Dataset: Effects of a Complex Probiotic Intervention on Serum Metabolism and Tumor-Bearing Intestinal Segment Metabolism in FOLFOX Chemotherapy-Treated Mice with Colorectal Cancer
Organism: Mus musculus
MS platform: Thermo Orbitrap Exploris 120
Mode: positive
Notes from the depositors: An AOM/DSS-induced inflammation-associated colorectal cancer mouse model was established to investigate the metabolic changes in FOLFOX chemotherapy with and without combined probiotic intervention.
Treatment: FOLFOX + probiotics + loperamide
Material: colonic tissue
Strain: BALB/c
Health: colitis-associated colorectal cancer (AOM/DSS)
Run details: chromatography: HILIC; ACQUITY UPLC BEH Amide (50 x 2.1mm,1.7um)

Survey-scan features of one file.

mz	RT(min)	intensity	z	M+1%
123.941	0.16	1.2e6	-	-
139.915	0.16	1.1e6	-	-
114.066	0.17	1.0e6	-	-
323.058	0.23	2.0e6	-	-
340.085	0.23	1.3e6	-	-
872.769	0.25	2.1e6	-	-
874.785	0.25	2.0e6	1	58
722.593	0.25	2.0e6	-	-
898.785	0.25	1.9e6	-	-
734.629	0.25	1.6e6	-	-
900.800	0.25	1.6e6	1	68
684.203	0.25	1.4e6	-	-
682.486	0.25	1.2e6	-	-
369.351	0.26	2.1e6	-	-
311.258	0.26	1.6e6	-	-
424.329	0.26	1.5e6	-	-
447.383	0.26	1.2e6	-	-
425.305	0.26	1.1e6	-	-
380.337	0.27	2.8e6	-	-
423.325	0.27	2.3e6	-	-
443.353	0.27	2.1e6	-	-
441.373	0.27	1.5e6	-	-
439.320	0.27	1.3e6	-	-
336.311	0.27	1.2e6	-	-
319.284	0.27	9.4e5	-	-
294.242	0.28	3.1e6	-	-
425.341	0.28	2.4e6	-	-
496.420	0.28	2.2e6	-	-
300.289	0.28	1.8e6	-	-
452.393	0.28	1.8e6	-	-
279.231	0.28	1.3e6	-	-
441.336	0.28	1.3e6	-	-
323.258	0.28	1.1e6	-	-
339.254	0.28	9.6e5	-	-
307.263	0.28	9.3e5	-	-
457.331	0.28	8.8e5	-	-
321.242	0.28	7.5e5	-	-
305.247	0.28	5.7e5	-	-
384.295	0.29	2.8e6	-	-
324.237	0.29	2.6e6	-	-
312.238	0.29	2.5e6	-	-
540.447	0.29	2.4e6	-	-
132.102	0.29	2.4e6	-	-
635.454	0.29	1.3e6	-	-
193.158	0.29	1.2e6	-	-
175.148	0.29	1.1e6	-	-
455.351	0.29	8.7e5	-	-
672.523	0.29	4.9e5	-	-
776.558	0.30	2.4e6	-	-
858.599	0.30	2.0e6	-	-
860.615	0.30	1.8e6	-	-
740.558	0.30	1.6e6	-	-
864.646	0.30	1.5e6	-	-
84.284	0.30	9.1e5	-	-
844.522	0.30	6.5e5	-	-
81.395	0.31	3.1e6	-	-
716.557	0.31	2.7e6	-	-
718.536	0.31	2.6e6	1	36
820.524	0.31	2.6e6	1	47
704.522	0.31	2.2e6	1	36
742.536	0.31	2.2e6	1	60
824.555	0.31	1.8e6	-	-
822.537	0.31	1.6e6	1	37
765.523	0.31	1.6e6	-	-
741.525	0.31	1.5e6	-	-
720.587	0.31	1.2e6	-	-
692.558	0.31	1.1e6	-	-
700.525	0.31	8.2e5	-	-
828.549	0.31	7.8e5	-	-
727.545	0.31	7.7e5	-	-
165.051	0.32	1.6e6	-	-
716.521	0.32	1.6e6	1	48
770.508	0.32	1.0e6	-	-
140.002	0.32	8.5e5	-	-
203.081	0.34	9.5e5	-	-
181.028	0.34	9.2e5	-	-
140.118	0.34	5.5e5	-	-
186.149	0.34	5.4e5	-	-
513.318	0.34	3.6e5	-	-
511.302	0.34	3.5e5	-	-
295.211	0.35	2.6e6	-	-
83.060	0.35	2.1e6	-	-
332.331	0.35	1.4e6	-	-
275.125	0.35	9.5e5	-	-
317.193	0.35	6.7e5	-	-
194.115	0.35	3.5e5	-	-
840.573	0.35	2.6e5	-	-
269.128	0.35	2.3e5	-	-
172.133	0.36	3.0e6	-	-
193.143	0.36	1.2e6	-	-
215.125	0.36	7.2e5	-	-
251.139	0.36	6.4e5	-	-
277.154	0.36	5.7e5	-	-
349.200	0.36	4.9e5	-	-
366.227	0.36	4.3e5	-	-
394.258	0.36	4.1e5	-	-
136.062	0.36	3.9e5	-	-
126.102	0.36	3.8e5	-	-
202.086	0.36	3.1e5	-	-
219.113	0.36	3.0e5	-	-
337.273	0.36	2.5e5	-	-
499.339	0.36	2.3e5	-	-
247.165	0.37	2.6e6	-	-
221.095	0.37	2.5e6	-	-
184.060	0.37	2.2e6	-	-
298.222	0.37	1.5e6	-	-
381.311	0.37	1.4e6	1	25
114.066	0.37	1.3e6	-	-
466.334	0.37	1.3e6	1	33
303.178	0.37	1.1e6	-	-
302.207	0.37	1.0e6	-	-
166.050	0.37	8.7e5	-	-
281.149	0.37	8.2e5	-	-
72.081	0.37	8.1e5	-	-
349.273	0.37	8.1e5	-	-
176.070	0.37	5.0e5	-	-
319.152	0.37	4.6e5	-	-
231.058	0.37	4.3e5	-	-
118.086	0.37	3.9e5	-	-
367.296	0.37	3.9e5	-	-
414.373	0.37	3.9e5	-	-
247.053	0.37	3.5e5	-	-
90.091	0.37	3.5e5	-	-
246.069	0.37	3.2e5	-	-
144.080	0.37	3.0e5	-	-
339.289	0.37	2.9e5	-	-
337.201	0.37	2.6e5	-	-
183.091	0.37	2.5e5	-	-
190.050	0.37	2.5e5	-	-
174.078	0.37	2.3e5	-	-
130.086	0.37	2.2e5	-	-
233.128	0.38	2.8e6	1	18
191.081	0.38	2.4e6	-	-
179.128	0.38	1.8e6	-	-
265.121	0.38	1.6e6	-	-
261.110	0.38	1.3e6	-	-
235.111	0.38	1.2e6	-	-
199.086	0.38	1.1e6	-	-
201.109	0.38	1.1e6	-	-
316.223	0.38	1.1e6	-	-
255.065	0.38	1.0e6	-	-
114.091	0.38	9.3e5	-	-
193.097	0.38	8.1e5	-	-
288.192	0.38	7.0e5	-	-
270.191	0.38	7.0e5	-	-
207.113	0.38	6.9e5	-	-
428.285	0.38	5.2e5	-	-
103.075	0.38	5.1e5	-	-
196.154	0.38	5.0e5	-	-
471.346	0.38	4.7e5	-	-
170.073	0.38	4.5e5	-	-
342.248	0.38	4.4e5	-	-
148.039	0.38	4.0e5	-	-
439.355	0.38	3.9e5	-	-
158.117	0.38	3.8e5	-	-
324.289	0.38	3.4e5	-	-
168.065	0.38	3.3e5	-	-
137.071	0.38	3.3e5	-	-
226.180	0.38	2.8e5	-	-
343.229	0.38	2.7e5	-	-
319.226	0.38	2.6e5	-	-
471.310	0.38	2.4e5	-	-
344.316	0.38	2.2e5	-	-
404.337	0.38	2.2e5	-	-
189.148	0.39	2.5e6	-	-
173.071	0.39	2.5e6	-	-
212.164	0.39	2.4e6	-	-
175.086	0.39	2.2e6	-	-
187.144	0.39	2.0e6	-	-
480.314	0.39	1.6e6	-	-
158.060	0.39	1.1e6	-	-
346.233	0.39	9.9e5	-	-
125.071	0.39	9.7e5	-	-
421.306	0.39	9.6e5	-	-
116.070	0.39	9.5e5	-	-
289.162	0.39	9.5e5	-	-
110.060	0.39	9.1e5	-	-
356.253	0.39	8.2e5	-	-
276.134	0.39	7.3e5	-	-
415.280	0.39	6.0e5	-	-
472.311	0.39	5.2e5	-	-
161.071	0.39	4.6e5	-	-
129.102	0.39	4.1e5	-	-
491.373	0.39	3.4e5	-	-
489.357	0.39	2.5e5	-	-
437.342	0.39	2.5e5	-	-
277.215	0.39	2.4e5	-	-
173.128	0.40	2.5e6	-	-
254.196	0.40	1.8e6	-	-
165.112	0.40	1.6e6	-	-
441.202	0.40	1.5e6	-	-
247.094	0.40	1.3e6	-	-
788.543	0.40	1.2e6	-	-
187.094	0.40	1.0e6	-	-
226.165	0.40	1.0e6	-	-
183.076	0.40	8.7e5	-	-
279.231	0.40	8.0e5	-	-
229.154	0.40	7.2e5	-	-
430.300	0.40	6.8e5	-	-
204.065	0.40	4.3e5	-	-
303.231	0.40	4.2e5	-	-
814.561	0.40	4.0e5	-	-
100.076	0.40	4.0e5	-	-
473.362	0.40	3.7e5	-	-
351.217	0.40	3.6e5	-	-
341.269	0.40	2.9e5	-	-
453.336	0.40	2.9e5	-	-
492.366	0.40	2.9e5	-	-
162.055	0.40	2.5e5	-	-
150.055	0.41	2.2e6	-	-
409.271	0.41	1.9e6	-	-
771.514	0.41	1.6e6	-	-
368.261	0.41	1.5e6	-	-
288.290	0.41	1.3e6	-	-
372.259	0.41	1.3e6	-	-
185.071	0.41	1.2e6	-	-
435.287	0.41	1.2e6	-	-
749.531	0.41	1.1e6	-	-
251.106	0.41	1.1e6	-	-
474.327	0.41	1.1e6	-	-
790.557	0.41	9.8e5	-	-
182.081	0.41	9.2e5	-	-
518.353	0.41	8.7e5	-	-
356.264	0.41	5.9e5	-	-
294.145	0.41	5.2e5	-	-
174.149	0.41	5.0e5	-	-
173.092	0.41	3.9e5	-	-
360.254	0.41	2.6e5	-	-
441.299	0.41	2.4e5	-	-
273.123	0.42	2.9e6	-	-
416.285	0.42	2.0e6	-	-
562.378	0.42	9.1e5	-	-
467.276	0.42	8.1e5	-	-
74.060	0.42	7.9e5	-	-
256.264	0.42	7.7e5	-	-
304.186	0.42	7.2e5	-	-
295.226	0.42	6.1e5	-	-
179.081	0.42	5.2e5	-	-
293.210	0.42	4.3e5	-	-
311.221	0.42	4.3e5	-	-
325.273	0.42	3.9e5	-	-
313.274	0.42	2.8e5	-	-
433.270	0.42	2.7e5	-	-
584.473	0.42	2.3e5	-	-
460.311	0.43	1.9e6	-	-
464.217	0.43	1.7e6	-	-
205.118	0.43	1.6e6	-	-
796.582	0.43	1.4e6	1	58
527.387	0.43	1.4e6	-	-
520.286	0.43	8.7e5	-	-
89.071	0.43	7.6e5	-	-
353.232	0.43	5.7e5	-	-
507.269	0.43	5.1e5	-	-
320.163	0.43	4.0e5	-	-
358.243	0.43	3.5e5	-	-
464.319	0.43	3.5e5	-	-
496.420	0.43	2.5e5	-	-
187.086	0.43	2.5e5	-	-
301.119	0.45	2.6e6	-	-
149.074	0.45	2.6e6	-	-
479.209	0.45	2.1e6	-	-
314.207	0.45	1.9e6	-	-
768.553	0.45	1.9e6	-	-
283.128	0.45	1.8e6	-	-
124.052	0.45	1.6e6	-	-
504.337	0.45	1.6e6	-	-
700.571	0.45	1.5e6	1	45
286.310	0.45	1.5e6	-	-
168.123	0.45	1.4e6	-	-
334.142	0.45	9.8e5	-	-
770.565	0.45	9.5e5	1	55
317.093	0.45	9.0e5	-	-
89.060	0.45	8.1e5	-	-
481.205	0.45	7.5e5	-	-
336.167	0.45	7.2e5	-	-
218.092	0.45	5.9e5	-	-
534.258	0.45	5.6e5	-	-
133.086	0.45	5.3e5	-	-
80.049	0.45	5.2e5	-	-
308.160	0.45	4.5e5	-	-
793.553	0.45	3.5e5	-	-
285.098	0.45	3.3e5	-	-
449.266	0.45	2.7e5	-	-
261.130	0.46	3.1e6	1	11
277.104	0.46	2.9e6	-	-
363.082	0.46	1.8e6	-	-
744.553	0.46	1.6e6	1	46
548.363	0.46	1.3e6	-	-
437.302	0.46	1.2e6	1	28
189.052	0.46	5.5e5	-	-
279.096	0.46	5.5e5	-	-
402.269	0.46	4.4e5	-	-
146.060	0.46	4.3e5	-	-
391.187	0.46	2.2e5	-	-
321.130	0.47	1.2e6	-	-
411.287	0.47	1.1e6	1	22
300.191	0.47	9.5e5	-	-
592.390	0.47	8.8e5	1	26
313.237	0.47	7.4e5	-	-
318.148	0.47	6.9e5	-	-
337.235	0.47	6.6e5	-	-
102.055	0.47	5.6e5	-	-
297.242	0.47	3.7e5	-	-
342.336	0.47	3.6e5	-	-
582.243	0.47	2.2e5	-	-
290.269	0.48	3.0e6	1	15
257.089	0.48	1.5e6	-	-
349.208	0.48	1.2e6	1	16
304.150	0.48	1.1e6	-	-
370.258	0.48	9.4e5	-	-
273.063	0.48	9.4e5	-	-
286.140	0.48	6.6e5	-	-
305.157	0.48	6.5e5	-	-
290.171	0.48	5.9e5	-	-
446.295	0.48	4.9e5	-	-
326.305	0.48	3.8e5	-	-
131.118	0.48	3.5e5	-	-
513.318	0.48	2.7e5	-	-
156.102	0.48	2.5e5	-	-
308.197	0.48	2.3e5	-	-
112.050	0.48	2.3e5	-	-
456.345	0.48	2.2e5	-	-
280.165	0.49	2.1e6	-	-
235.128	0.49	1.5e6	-	-
130.086	0.49	1.3e6	-	-
272.233	0.49	1.1e6	-	-
246.152	0.49	8.1e5	-	-
262.237	0.49	7.0e5	-	-
214.155	0.49	6.0e5	-	-
636.416	0.49	5.4e5	1	27
490.321	0.49	4.8e5	-	-
335.221	0.49	4.6e5	-	-
209.164	0.49	4.5e5	-	-
249.157	0.49	4.4e5	-	-
184.108	0.49	4.3e5	-	-
314.305	0.49	4.3e5	-	-
321.169	0.49	3.9e5	-	-
128.143	0.49	3.9e5	-	-
349.184	0.49	3.5e5	-	-
113.071	0.49	3.5e5	-	-
514.320	0.49	2.6e5	-	-
155.081	0.49	2.5e5	-	-
493.225	0.50	1.9e6	1	33
274.176	0.50	1.4e6	-	-
327.201	0.50	1.2e6	1	14
365.157	0.50	5.8e5	-	-
581.239	0.50	5.6e5	-	-
380.279	0.50	5.4e5	-	-
534.347	0.50	4.6e5	-	-
250.956	0.50	4.6e5	-	-
317.211	0.50	4.2e5	-	-
352.248	0.50	4.1e5	-	-
126.055	0.50	3.8e5	-	-
103.131	0.50	3.1e5	-	-
211.107	0.50	3.1e5	-	-
364.187	0.50	2.9e5	-	-
224.091	0.50	2.3e5	-	-
169.097	0.50	2.2e5	-	-
477.230	0.51	3.0e6	1	30
298.274	0.51	2.1e6	1	18
86.060	0.51	1.9e6	-	-
280.263	0.51	8.9e5	-	-
310.274	0.51	7.7e5	-	-
149.071	0.51	6.2e5	-	-
371.227	0.51	5.1e5	-	-
229.154	0.51	4.9e5	-	-
680.443	0.51	4.2e5	-	-
129.066	0.51	4.2e5	-	-
320.269	0.51	2.8e5	-	-
286.176	0.51	2.4e5	-	-
409.183	0.52	5.9e5	-	-
296.135	0.52	5.6e5	-	-
246.144	0.52	5.1e5	-	-
422.291	0.52	4.5e5	-	-
140.118	0.52	4.1e5	-	-
84.081	0.52	3.3e5	-	-
393.209	0.52	3.3e5	-	-
104.992	0.52	3.0e5	-	-
286.274	0.52	2.7e5	-	-
183.061	0.52	2.7e5	-	-
135.044	0.52	2.6e5	-	-
199.999	0.52	2.5e5	-	-
97.039	0.52	2.4e5	-	-
402.321	0.52	2.3e5	-	-
81.045	0.52	2.2e5	-	-
716.566	0.53	2.4e6	-	-
88.112	0.53	1.9e6	-	-
398.290	0.53	1.6e6	-	-
470.384	0.53	1.0e6	1	33
281.106	0.53	7.9e5	-	-
110.071	0.53	7.3e5	-	-
124.042	0.53	7.0e5	-	-
184.133	0.53	6.3e5	-	-
85.076	0.53	6.1e5	-	-
122.081	0.53	4.8e5	-	-
219.174	0.53	3.0e5	-	-
698.555	0.53	3.0e5	-	-
724.469	0.53	2.6e5	-	-
167.048	0.53	2.2e5	-	-
232.136	0.53	2.2e5	-	-
